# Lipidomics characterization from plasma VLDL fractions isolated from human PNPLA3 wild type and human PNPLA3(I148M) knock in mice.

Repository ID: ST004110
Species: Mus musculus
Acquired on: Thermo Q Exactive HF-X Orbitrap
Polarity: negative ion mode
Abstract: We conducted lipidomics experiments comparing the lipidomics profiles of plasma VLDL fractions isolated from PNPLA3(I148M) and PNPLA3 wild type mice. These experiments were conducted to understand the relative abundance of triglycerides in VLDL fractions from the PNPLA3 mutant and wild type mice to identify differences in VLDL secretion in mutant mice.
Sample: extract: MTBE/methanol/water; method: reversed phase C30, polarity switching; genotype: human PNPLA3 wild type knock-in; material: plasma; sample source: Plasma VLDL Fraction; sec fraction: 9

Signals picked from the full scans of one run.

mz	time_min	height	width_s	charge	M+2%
248.8958	9.61	2.2e5	4	-	-
248.8982	9.70	7.1e5	6	-	-
249.0464	9.74	8.8e5	43	-	-
249.0061	9.74	3.3e5	154	-	-
248.9014	10.12	8.7e5	4	-	-
248.9538	10.26	5.3e5	5	-	-
249.0020	10.27	3.3e5	101	-	-
249.0463	10.30	9.0e5	62	-	-
701.5858	10.32	2.9e5	31	-	-
248.8981	10.54	8.3e5	30	-	-
248.9494	10.55	2.7e5	139	-	-
249.0408	10.83	3.6e5	9	-	-
248.8965	11.11	4.3e5	5	-	-
248.9973	11.11	3.3e5	176	-	-
249.0445	11.24	8.7e5	20	-	-
248.9056	11.24	4.4e5	4	-	-
248.9537	11.30	4.3e5	7	-	-
248.8994	11.54	8.5e5	19	-	-
248.9495	11.57	2.5e5	37	-	-
212.9107	11.73	4.5e5	8	-	-
248.9022	11.74	8.7e5	13	-	-
249.0410	11.76	3.9e5	4	-	-
248.9449	11.80	3.5e5	19	-	-
248.9408	11.89	3.5e5	38	-	-
248.8985	11.91	8.1e5	6	-	-
249.0469	11.95	8.8e5	33	-	-
249.0500	11.99	5.7e5	7	-	-
828.5646	12.02	2.2e5	8	1	-
719.5882	12.05	3.2e5	25	1	-
797.6044	12.08	1.2e6	19	1	14
249.0075	12.10	3.6e5	5	-	-
777.6359	12.13	2.4e5	12	-	-
249.0427	12.17	6.5e5	5	-	-
850.5626	12.19	3.0e5	10	1	-
729.6171	12.23	3.5e6	26	1	14
709.6481	12.23	7.2e5	19	-	-
540.8586	12.23	5.1e5	11	-	-
484.9549	12.23	4.5e5	12	-	-
522.9102	12.23	2.8e5	11	-	-
504.9005	12.25	1.2e6	11	1	59
516.9189	12.25	8.1e5	11	-	-
470.9392	12.25	6.5e5	11	-	-
536.8642	12.25	6.3e5	11	1	-
492.8562	12.25	3.1e5	11	-	-
480.9609	12.25	2.5e5	11	2	-
494.8529	12.25	2.3e5	11	-	-
502.9036	12.26	9.9e5	11	-	-
518.9160	12.26	9.8e5	11	-	-
520.9126	12.26	7.2e5	12	-	-
384.9359	12.26	5.2e5	13	-	-
458.8948	12.26	3.6e5	11	-	-
466.9450	12.26	3.1e5	11	-	-
508.8941	12.26	3.0e5	11	-	-
532.9315	12.26	2.3e5	11	-	-
542.8558	12.26	2.2e5	11	-	-
312.0429	12.27	9.8e5	18	1	-
280.9400	12.27	8.0e5	26	-	-
514.9219	12.27	3.5e5	11	-	-
398.8867	12.27	3.0e5	5	-	-
468.9422	12.29	6.8e5	11	1	-
396.8914	12.29	6.4e5	7	-	-
383.0800	12.29	4.9e5	16	-	-
586.8384	12.29	3.5e5	11	1	86
456.9604	12.29	2.6e5	5	-	-
490.8589	12.29	2.4e5	11	-	-
249.9639	12.29	2.3e5	12	-	-
426.9682	12.30	1.2e6	12	1	-
552.8773	12.30	8.7e5	11	1	70
538.8613	12.30	6.6e5	11	-	-
550.8805	12.30	6.2e5	11	1	-
482.9577	12.30	4.9e5	11	1	-
293.1763	12.30	3.5e5	18	-	-
710.6518	12.30	3.4e5	19	1	-
472.9107	12.30	2.6e5	11	-	-
344.9795	12.32	7.5e5	23	-	-
472.9361	12.32	4.1e5	11	1	-
456.8982	12.32	2.9e5	11	-	-
486.9522	12.32	2.7e5	11	-	-
584.8413	12.32	2.5e5	11	-	-
508.8692	12.32	2.2e5	11	-	-
500.9066	12.33	4.0e5	11	-	-
556.8710	12.33	3.5e5	11	-	-
850.6270	12.33	3.0e5	10	1	22
506.8720	12.33	2.9e5	11	-	-
548.8831	12.33	2.3e5	12	-	-
782.6398	12.35	6.6e6	10	1	12
248.9036	12.35	8.6e5	8	-	-
371.1190	12.35	3.5e5	17	-	-
781.6333	12.35	3.2e5	10	-	-
262.0750	12.35	2.6e5	13	-	-
808.5361	12.39	3.3e5	5	1	-
740.5482	12.41	8.7e6	8	1	11
739.5420	12.41	7.2e5	7	-	-
248.9395	12.41	3.5e5	5	-	-
226.9785	12.42	8.6e5	809	-	-
356.9013	12.42	3.3e5	94	-	-
248.9003	12.45	8.8e5	25	-	-
248.9449	12.45	3.1e5	5	-	-
826.5626	12.59	4.8e5	11	1	-
248.9494	12.62	2.4e5	40	-	-
316.9484	12.62	2.3e5	43	-	-
249.0449	12.63	8.6e5	18	-	-
248.9410	12.63	3.3e5	44	-	-
249.0056	12.64	3.1e5	43	-	-
249.0019	12.74	3.0e5	31	-	-
235.9262	12.76	4.1e6	4	1	-
231.9317	12.76	1.8e6	4	-	-
248.9011	12.76	9.3e5	18	-	-
348.8700	12.76	5.8e5	46	-	-
212.9106	12.76	5.3e5	4	-	-
233.9309	12.76	2.9e5	4	-	-
257.9395	12.76	2.7e5	47	-	-
232.9317	12.76	2.2e5	6	-	-
249.0492	12.81	7.1e5	16	-	-
802.5625	12.85	8.3e5	10	1	17
296.9821	12.97	2.7e5	48	-	-
248.8975	12.98	6.9e5	24	-	-
248.9450	13.01	3.4e5	28	-	-
606.8494	13.16	2.6e5	49	-	-
337.9064	13.16	2.3e5	175	-	-
866.5971	13.17	4.8e5	11	-	-
504.9007	13.17	3.3e5	17	-	-
502.9035	13.17	3.0e5	14	-	-
330.1122	13.17	2.7e5	14	-	-
468.9422	13.17	2.6e5	14	-	-
737.5839	13.17	2.3e5	10	1	-
584.9065	13.17	2.2e5	24	1	-
470.9395	13.17	2.2e5	12	-	-
797.6063	13.19	2.8e7	10	1	13
426.9682	13.19	8.5e5	13	1	-
518.9162	13.19	3.3e5	11	-	-
620.8647	13.19	2.6e5	56	-	-
516.9193	13.19	2.4e5	12	-	-
552.8773	13.19	2.3e5	14	-	-
506.8975	13.19	2.2e5	14	-	-
570.8910	13.20	3.0e5	27	-	-
796.6002	13.22	1.7e6	10	-	-
865.5938	13.22	1.2e6	11	-	-
572.8880	13.22	3.2e5	25	-	-
343.1240	13.22	2.3e5	16	-	-
618.8679	13.22	2.1e5	51	-	-
248.9039	13.23	7.3e5	16	-	-
371.1191	13.25	3.7e5	25	-	-
933.5818	13.25	3.0e5	11	1	-
586.9036	13.25	2.6e5	50	-	-
248.8981	13.38	7.5e5	18	-	-
249.0463	13.40	9.1e5	50	-	-
709.5536	13.53	1.9e6	7	1	11
212.9106	13.59	8.3e5	4	-	-
248.9494	13.62	2.9e5	27	-	-
248.9011	13.65	8.7e5	27	-	-
249.0059	13.68	3.3e5	25	-	-
249.0448	13.71	8.9e5	11	-	-
248.9057	13.75	3.8e5	5	-	-
248.9410	13.79	3.5e5	71	-	-
249.0415	13.88	5.4e5	16	-	-
663.5695	13.88	3.4e5	17	1	-
248.9053	13.94	5.6e5	5	-	-
248.8996	14.02	8.3e5	5	-	-
248.9494	14.02	2.7e5	10	-	-
249.0451	14.06	8.6e5	23	-	-
248.9452	14.08	3.1e5	21	-	-
249.0018	14.09	2.7e5	61	-	-
248.9495	14.12	2.5e5	9	-	-
804.5783	14.15	3.1e5	11	1	-
248.9019	14.18	8.9e5	25	-	-
248.8976	14.20	7.1e5	12	-	-
249.0058	14.28	3.2e5	32	-	-
249.0491	14.33	6.9e5	10	-	-
854.5935	14.37	2.6e5	12	1	-
249.0413	14.39	4.1e5	12	-	-
1027.8685	14.51	2.7e6	9	1	23
1095.8556	14.51	4.1e5	8	1	27
1017.8381	14.52	2.3e5	12	1	82
249.9639	14.52	2.3e5	17	-	-
1007.8996	14.55	3.6e5	9	1	39
248.9642	14.57	1.2e6	7	-	-
249.0463	14.57	8.4e5	41	-	-
830.5939	14.64	3.0e5	11	1	-
231.9317	14.70	1.7e6	7	-	-
346.8723	14.70	9.5e5	15	-	-
500.7854	14.70	7.5e5	5	-	-
539.7879	14.70	6.6e5	6	-	-
248.8970	14.70	5.9e5	19	-	-
511.7930	14.70	4.4e5	6	-	-
352.8542	14.70	4.1e5	4	-	-
212.9107	14.70	3.9e5	5	-	-
348.8596	14.70	3.5e5	4	-	-
233.9309	14.70	2.5e5	26	-	-
498.7868	14.70	2.3e5	5	-	-
249.0498	14.71	5.8e5	13	-	-
557.8342	14.71	2.7e5	11	-	-
248.9009	14.74	8.7e5	14	-	-
249.0020	14.82	3.0e5	22	-	-
248.9494	14.85	2.7e5	55	-	-
248.8983	14.92	7.4e5	9	-	-
248.9043	15.07	7.3e5	40	-	-
249.0456	15.23	8.3e5	11	-	-
249.0062	15.24	3.4e5	34	-	-
248.9043	15.26	7.6e5	6	-	-
248.9448	15.40	3.3e5	70	-	-
249.0497	15.42	5.3e5	5	-	-
249.0425	15.49	6.5e5	13	-	-
296.9821	15.52	2.6e5	158	-	-
249.0490	15.54	6.9e5	11	-	-
257.9396	15.54	3.2e5	263	-	-
249.0020	15.55	3.5e5	41	-	-
249.0086	15.57	2.6e5	6	-	-
212.9106	15.71	5.6e5	4	-	-
228.9056	15.71	2.5e5	4	-	-
248.9494	15.82	2.7e5	20	-	-
500.7855	15.99	6.2e5	4	-	-
539.7878	15.99	4.9e5	4	-	-
557.8341	15.99	2.8e5	4	-	-
502.7812	15.99	2.6e5	5	-	-
511.7929	15.99	2.4e5	4	-	-
249.0459	16.08	8.8e5	77	-	-
242.9437	16.12	5.9e5	389	-	-
249.0497	16.15	5.7e5	12	-	-
248.9045	16.21	6.3e5	8	-	-
248.8975	16.40	6.7e5	17	-	-
248.9404	16.42	3.5e5	68	-	-
212.9106	16.43	2.8e5	11	-	-
248.9054	16.75	5.2e5	9	-	-
249.0059	16.80	3.4e5	134	-	-
248.8980	16.87	7.0e5	23	-	-
248.9050	17.02	5.2e5	7	-	-
249.0419	17.04	6.2e5	14	-	-
248.9643	17.08	1.4e6	11	-	-
212.9108	17.09	5.0e5	4	-	-
228.9056	17.09	3.4e5	5	-	-
713.6220	17.13	6.6e5	8	1	16
781.6096	17.13	3.7e5	7	1	-
249.0460	17.24	8.2e5	21	-	-
248.9010	17.26	8.9e5	153	-	-
248.9047	17.29	5.9e5	21	-	-
248.9641	17.36	1.3e6	9	-	-
249.0492	17.51	7.0e5	25	-	-
248.9642	17.55	1.3e6	8	-	-
248.9616	17.62	3.9e6	269	-	-
226.9658	17.73	2.8e5	294	-	-
249.0019	17.75	2.9e5	27	-	-
248.9040	17.78	7.9e5	25	-	-
248.9001	17.83	8.1e5	7	-	-
249.0505	17.83	3.9e5	7	-	-
249.0466	17.86	8.4e5	28	-	-
539.5054	17.87	2.7e5	117	-	-
248.9616	17.90	3.8e6	21	-	-
1011.8735	17.95	4.9e5	6	1	-
248.8973	18.00	6.5e5	11	-	-
249.0059	18.05	2.9e5	27	-	-
248.9496	18.14	2.2e5	18	-	-
511.4739	18.15	2.3e5	114	1	-
539.7878	18.25	8.9e5	4	-	-
500.7854	18.25	8.1e5	4	-	-
557.8346	18.25	4.6e5	4	-	-
352.8542	18.25	3.1e5	6	-	-
498.7863	18.25	2.2e5	7	-	-
248.9449	18.28	2.7e5	27	-	-
248.8971	18.30	4.9e5	6	-	-
248.9618	18.33	3.7e6	24	-	-
249.0496	18.43	6.0e5	18	-	-
1011.8734	18.49	8.3e5	8	1	25
248.8971	18.52	4.5e5	4	-	-
310.9313	18.63	2.6e5	300	-	-
249.0018	18.66	2.8e5	9	-	-
248.9044	18.71	6.9e5	16	-	-
248.9411	18.71	2.9e5	13	-	-
557.8346	18.75	7.5e5	8	-	-
212.9107	18.75	6.0e5	4	-	-
228.9055	18.75	3.8e5	4	-	-
495.4792	18.81	2.6e5	129	-	-
248.9009	18.85	8.0e5	22	-	-
249.0460	18.87	8.3e5	25	-	-
509.4945	18.87	3.2e5	107	-	-
248.9398	18.87	2.6e5	11	-	-
249.0497	18.96	5.4e5	17	-	-
212.9107	18.97	2.6e5	6	-	-
249.0429	19.09	7.1e5	16	-	-
248.8981	19.19	7.1e5	16	-	-
567.5370	19.22	2.9e5	130	-	-
249.0469	19.28	8.5e5	12	-	-
249.0061	19.28	3.0e5	12	-	-
248.9446	19.29	2.7e5	12	-	-
248.9408	19.34	3.0e5	18	-	-
248.9045	19.38	5.1e5	3	-	-
249.0511	19.45	2.7e5	4	-	-
248.9048	19.51	5.4e5	5	-	-
249.0087	19.51	2.4e5	5	-	-
248.9494	19.61	2.5e5	37	-	-
249.0460	19.66	8.3e5	34	-	-
249.0061	19.88	3.3e5	22	-	-
537.5262	19.89	2.9e5	83	-	-
248.9447	19.99	2.8e5	26	-	-
248.9448	20.08	2.8e5	7	-	-
248.9402	20.12	3.0e5	11	-	-
212.9107	20.14	7.4e5	3	-	-
228.9056	20.14	4.9e5	3	-	-
249.0418	20.17	6.4e5	6	-	-
248.9022	20.20	8.2e5	38	-	-
595.5686	20.20	3.1e5	66	1	-
249.0019	20.24	3.4e5	30	-	-
248.8962	20.31	3.8e5	6	-	-
248.9496	20.31	2.2e5	6	-	-
249.0501	20.40	5.2e5	6	-	-
230.0473	20.42	5.8e5	536	-	-
294.9824	20.42	3.6e5	283	-	-
248.9414	20.42	3.5e5	20	-	-
249.0419	20.45	6.2e5	11	-	-
551.5418	20.49	2.8e5	104	-	-
248.9006	20.55	8.3e5	17	-	-
249.0472	20.63	8.1e5	41	-	-
249.0056	20.63	3.2e5	4	-	-
248.9493	20.66	2.5e5	9	-	-
248.9453	20.66	2.4e5	4	-	-
248.9045	20.72	6.1e5	9	-	-
249.0020	20.81	2.8e5	5	-	-
248.9390	20.82	3.8e5	3	-	-
552.8773	20.87	2.8e5	39	-	-
248.9016	20.88	8.4e5	27	-	-
248.9439	20.88	3.0e5	9	-	-
249.0070	20.91	3.0e5	12	-	-
579.5732	21.09	2.7e5	85	-	-
248.9060	21.12	3.0e5	11	-	-
249.0077	21.16	3.4e5	18	-	-
538.8614	21.16	2.5e5	280	-	-
209.1544	21.16	2.5e5	19	-	-
280.9399	21.18	2.8e6	15	-	-
248.9416	21.18	4.0e5	17	-	-
518.9162	21.18	3.3e5	48	-	-
249.0015	21.18	3.2e5	19	-	-
688.9585	21.20	2.9e5	130	-	-
468.9422	21.20	2.6e5	97	-	-
248.9972	21.25	2.9e5	203	-	-
520.9110	21.26	1.8e6	15	-	-
516.9190	21.26	2.7e5	109	-	-
470.9394	21.26	2.1e5	48	-	-
502.9036	21.28	3.3e5	141	-	-
623.5997	21.33	2.5e5	45	-	-
249.0474	21.42	8.3e5	11	-	-
248.9445	21.42	3.0e5	18	-	-
249.0507	21.57	3.9e5	5	-	-
249.0423	21.62	7.0e5	20	-	-
249.0057	21.62	3.7e5	9	-	-
770.9618	21.63	3.3e5	74	-	-
248.9007	21.69	8.7e5	27	-	-
248.9408	21.69	3.2e5	4	-	-
248.9035	21.75	7.6e5	10	-	-
248.9425	21.79	3.2e5	16	-	-
212.9107	21.81	2.2e5	9	-	-
249.0469	21.89	8.8e5	23	-	-
280.9831	21.94	6.6e5	268	-	-
539.7879	21.94	3.7e5	5	-	-
500.7850	21.94	2.3e5	5	-	-
248.9972	22.03	3.0e5	48	-	-
248.8961	22.06	3.9e5	5	-	-
248.9852	22.10	1.3e6	98	-	-
249.0492	22.11	7.0e5	21	-	-
248.9416	22.16	3.6e5	26	-	-
621.6201	22.16	3.3e5	56	-	-
224.9421	22.22	2.1e5	21	-	-
427.9717	22.23	4.6e5	90	-	-
253.1447	22.25	3.1e5	236	-	-
613.5669	22.25	2.2e5	8	-	-
639.5933	22.26	1.1e6	121	-	-
696.6592	22.28	4.6e5	79	-	-
667.6248	22.32	9.3e5	253	-	-
249.0421	22.34	6.8e5	17	-	-
543.0274	22.35	3.0e5	88	-	-
695.6562	22.37	7.7e5	229	-	-
723.6877	22.37	6.6e5	229	-	-
428.9640	22.38	2.3e5	72	-	-
653.6090	22.44	2.5e5	77	-	-
780.7529	22.44	2.4e5	34	-	-
248.8981	22.47	8.1e5	21	-	-
612.5646	22.47	6.0e5	124	-	-
640.5962	22.47	5.3e5	74	-	-
248.9494	22.47	3.3e5	4	-	-
625.5773	22.47	3.2e5	257	-	-
248.9452	22.47	3.0e5	13	-	-
779.7505	22.49	3.9e5	39	-	-
426.9684	22.53	4.7e6	127	-	-
249.0036	22.53	3.6e5	38	-	-
668.6279	22.55	4.6e5	80	-	-
504.9006	22.56	3.9e5	123	-	-
751.7188	22.59	5.1e5	68	1	-
611.5616	22.62	1.2e6	281	-	-
808.7845	22.68	2.2e5	30	-	-
248.8963	22.69	4.3e5	9	-	-
249.0021	22.71	2.6e5	3	-	-
248.9045	22.74	6.6e5	10	-	-
588.8987	22.75	3.1e5	11	-	-
483.4429	22.75	2.9e5	47	-	-
280.0903	22.75	2.5e5	11	-	-
290.1195	22.75	2.4e5	28	-	-
357.1533	22.75	2.3e5	12	-	-
248.9623	22.77	3.3e7	7	1	-
243.1101	22.77	4.0e6	237	-	-
745.6121	22.77	2.7e6	187	-	-
312.0430	22.77	2.1e6	10	1	-
